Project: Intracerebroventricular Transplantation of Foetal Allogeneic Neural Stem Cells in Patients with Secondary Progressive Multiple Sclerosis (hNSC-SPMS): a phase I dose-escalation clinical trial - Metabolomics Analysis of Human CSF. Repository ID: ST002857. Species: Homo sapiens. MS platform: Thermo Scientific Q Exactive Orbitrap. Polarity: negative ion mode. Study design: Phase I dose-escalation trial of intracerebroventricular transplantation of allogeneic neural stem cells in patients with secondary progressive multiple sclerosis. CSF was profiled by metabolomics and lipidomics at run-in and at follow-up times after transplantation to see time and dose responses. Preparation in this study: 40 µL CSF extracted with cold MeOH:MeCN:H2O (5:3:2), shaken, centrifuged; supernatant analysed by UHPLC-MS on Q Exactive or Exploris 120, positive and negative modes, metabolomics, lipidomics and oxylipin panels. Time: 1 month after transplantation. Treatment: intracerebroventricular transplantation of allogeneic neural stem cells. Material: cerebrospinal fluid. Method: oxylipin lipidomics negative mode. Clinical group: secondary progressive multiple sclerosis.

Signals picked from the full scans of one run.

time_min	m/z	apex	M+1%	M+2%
4.06	118.926	2.9e4	-	-
4.06	485.020	4.9e4	32	50
4.07	495.049	3.1e5	34	26
4.07	449.043	1.8e5	36	-
4.07	541.037	3.9e4	-	-
4.07	385.081	4.0e4	-	-
4.07	393.105	3.6e4	-	-
4.08	428.302	4.4e4	-	-
4.08	130.982	2.4e4	-	-
4.09	144.066	2.3e4	-	-
4.09	160.998	2.2e4	-	-
4.09	315.181	5.9e4	-	-
4.10	215.165	1.0e5	17	-
4.10	371.244	6.0e4	-	-
4.10	277.181	5.8e4	-	-
4.10	571.112	2.2e4	-	-
4.11	282.995	8.3e4	-	-
4.11	569.171	7.7e4	26	-
4.11	239.165	3.1e4	-	-
4.11	365.035	2.3e4	-	-
4.11	301.023	3.4e5	-	-
4.11	431.033	3.0e5	35	22
4.11	425.054	1.9e5	33	47
4.11	419.051	1.7e5	30	19
4.11	255.160	1.5e5	16	-
4.11	301.006	1.4e5	-	-
4.11	747.376	1.0e5	48	16
4.11	375.042	9.8e4	-	-
4.11	315.022	8.6e4	-	-
4.11	249.978	6.6e4	-	-
4.11	367.014	5.0e4	-	-
4.11	302.023	4.9e4	-	-
4.11	309.207	3.9e4	-	-
4.11	323.148	3.6e4	-	-
4.11	302.005	2.6e4	-	-
4.11	211.170	2.3e4	-	-
4.12	285.207	2.6e5	16	-
4.12	247.170	6.9e4	-	-
4.12	307.189	5.0e4	-	-
4.12	333.207	4.4e4	-	-
4.13	329.073	5.3e4	-	-
4.13	391.286	2.1e5	24	-
4.13	447.312	1.1e5	34	-
4.13	525.041	5.1e4	49	-
4.13	459.273	3.0e4	-	-
4.13	434.991	2.5e4	-	-
4.14	431.318	2.3e5	31	-
4.14	477.323	1.2e5	31	-
4.14	479.284	6.5e4	31	-
4.14	499.306	5.9e4	28	-
4.14	303.989	4.7e4	-	-
4.14	437.146	3.7e4	-	-
4.14	146.938	2.3e4	-	-
4.15	412.307	1.1e5	24	-
4.15	209.012	1.0e5	-	-
4.15	393.151	6.3e4	-	-
4.15	375.146	5.1e4	-	-
4.15	315.135	3.6e4	-	-
4.15	387.134	2.8e4	-	-
4.15	519.333	2.7e4	-	-
4.15	405.107	2.7e4	-	-
4.15	202.939	2.3e4	-	-
4.15	497.289	2.9e5	31	-
4.15	465.278	1.3e5	32	31
4.15	277.145	8.1e4	-	-
4.15	487.260	5.9e4	32	41
4.15	311.063	5.3e4	-	-
4.15	199.170	3.5e4	-	-
4.15	565.276	3.3e4	-	-
4.16	575.070	2.9e4	-	-
4.17	387.239	6.2e4	-	-
4.17	530.050	3.0e4	-	-
4.18	503.031	3.4e5	34	51
4.18	444.991	3.1e5	27	14
4.18	513.059	2.8e5	38	22
4.18	423.010	1.8e5	27	13
4.18	304.964	1.7e5	-	-
4.18	557.086	8.6e4	36	21
4.18	232.924	7.7e4	-	-
4.18	495.049	7.1e4	34	22
4.18	627.037	5.4e4	44	41
4.18	350.970	5.3e4	-	-
4.18	512.979	4.3e4	-	-
4.18	284.974	3.8e4	-	-
4.18	305.963	3.6e4	-	-
4.18	347.011	3.5e4	-	-
4.18	274.972	3.3e4	-	-
4.18	507.028	3.3e4	32	-
4.18	434.962	2.6e4	-	-
4.18	380.997	2.3e4	-	-
4.18	581.048	2.2e4	-	-
4.19	507.224	3.0e4	-	-
4.20	323.107	4.1e4	-	-
4.21	271.228	2.3e5	16	-
4.21	333.137	1.9e5	22	-
4.21	427.285	4.0e4	-	-
4.21	795.376	4.0e4	45	-
4.21	339.215	2.8e4	-	-
4.21	256.236	2.7e4	-	-
4.21	464.237	2.6e4	-	-
4.21	289.937	5.3e4	-	-
4.21	292.995	3.1e4	-	-
4.22	425.054	3.0e5	31	50
4.22	479.108	4.5e4	-	-
4.22	385.308	2.8e4	-	-
4.22	435.082	7.8e4	38	-
4.22	226.987	7.4e4	-	-
4.22	302.023	4.9e4	-	-
4.22	222.682	4.1e4	-	-
4.22	367.014	3.8e4	-	-
4.22	429.047	2.4e4	-	-
4.23	349.055	1.2e5	-	-
4.23	291.016	9.8e4	-	-
4.23	283.086	7.5e4	-	-
4.23	351.052	5.7e4	-	-
4.23	233.028	5.6e4	-	-
4.23	414.323	4.9e4	-	-
4.23	439.054	2.7e4	-	-
4.23	283.228	2.4e4	-	-
4.23	458.001	2.4e4	-	-
4.23	381.054	2.2e4	-	-
4.24	383.242	1.9e5	20	-
4.24	351.231	3.0e4	-	-
4.24	373.213	2.7e4	-	-
4.24	451.230	2.4e4	-	-
4.25	365.140	1.2e5	21	-
4.25	355.112	3.3e4	-	-
4.26	319.123	2.4e4	-	-
4.26	559.385	6.9e4	39	-
4.26	284.974	6.5e4	-	-
4.27	499.073	3.1e5	36	58
4.27	509.101	2.3e5	38	22
4.27	463.096	1.9e5	35	26
4.27	313.239	8.1e4	18	-
4.27	553.127	7.8e4	46	-
4.27	242.038	7.1e4	-	-
4.27	243.036	5.5e4	-	-
4.27	389.255	2.6e4	-	-
4.27	168.019	2.5e4	-	-
4.28	167.019	2.6e5	-	-
4.28	375.025	1.3e5	23	15
4.28	359.011	2.5e4	-	-
4.29	527.021	3.3e5	40	29
4.29	436.971	9.2e4	30	23
4.29	409.022	9.0e4	35	56
4.29	562.997	4.2e4	50	72
4.29	377.039	4.1e4	-	-
4.29	505.052	3.7e4	47	-
4.29	595.009	3.2e4	-	-
4.29	171.138	2.9e4	-	-
4.29	365.231	2.6e4	-	-
4.29	441.033	2.6e4	-	-
4.29	391.270	2.4e4	-	-
4.29	107.024	2.3e4	-	-
4.30	297.244	2.7e5	18	-
4.30	311.223	1.9e5	24	-
4.30	573.026	7.1e4	43	34
4.30	333.205	3.1e4	-	-
4.30	364.286	2.8e4	-	-
4.30	485.020	9.0e4	41	45
4.30	223.376	7.1e4	-	-
4.30	299.223	4.3e4	-	-
4.30	195.014	3.5e4	-	-
4.30	499.021	2.5e4	-	-
4.31	282.995	9.3e4	-	-
4.31	307.047	5.6e4	-	-
4.31	222.679	5.0e4	-	-
4.31	365.035	4.0e4	-	-
4.31	433.012	3.4e4	-	-
4.31	479.018	3.4e4	-	-
4.33	313.657	5.2e4	-	-
4.33	525.042	3.0e4	-	-
4.33	300.026	3.0e5	-	-
4.33	425.054	9.6e4	-	-
4.33	427.050	4.0e4	-	-
4.33	292.995	3.9e4	-	-
4.33	415.003	3.2e4	-	-
4.33	479.108	3.1e4	-	-
4.34	301.023	2.3e5	-	-
4.34	317.072	1.8e5	-	-
4.34	627.165	1.5e5	-	-
4.34	628.165	1.1e5	53	-
4.34	269.034	9.8e4	-	-
4.34	387.097	8.9e4	31	28
4.34	403.110	8.5e4	32	-
4.34	415.318	8.2e4	26	-
4.34	381.054	6.7e4	-	-
4.34	558.017	5.0e4	32	-
4.34	353.049	4.7e4	-	-
4.34	428.301	4.5e4	-	-
4.34	519.103	4.3e4	-	-
4.34	363.077	4.2e4	-	-
4.34	413.003	4.1e4	-	-
4.34	318.981	3.7e4	-	-
4.34	458.001	3.4e4	-	-
4.34	680.076	2.8e4	-	-
4.34	417.126	2.6e4	-	-
4.34	463.059	1.3e5	44	31
4.34	517.046	8.8e4	45	57
4.34	459.007	5.4e4	-	-
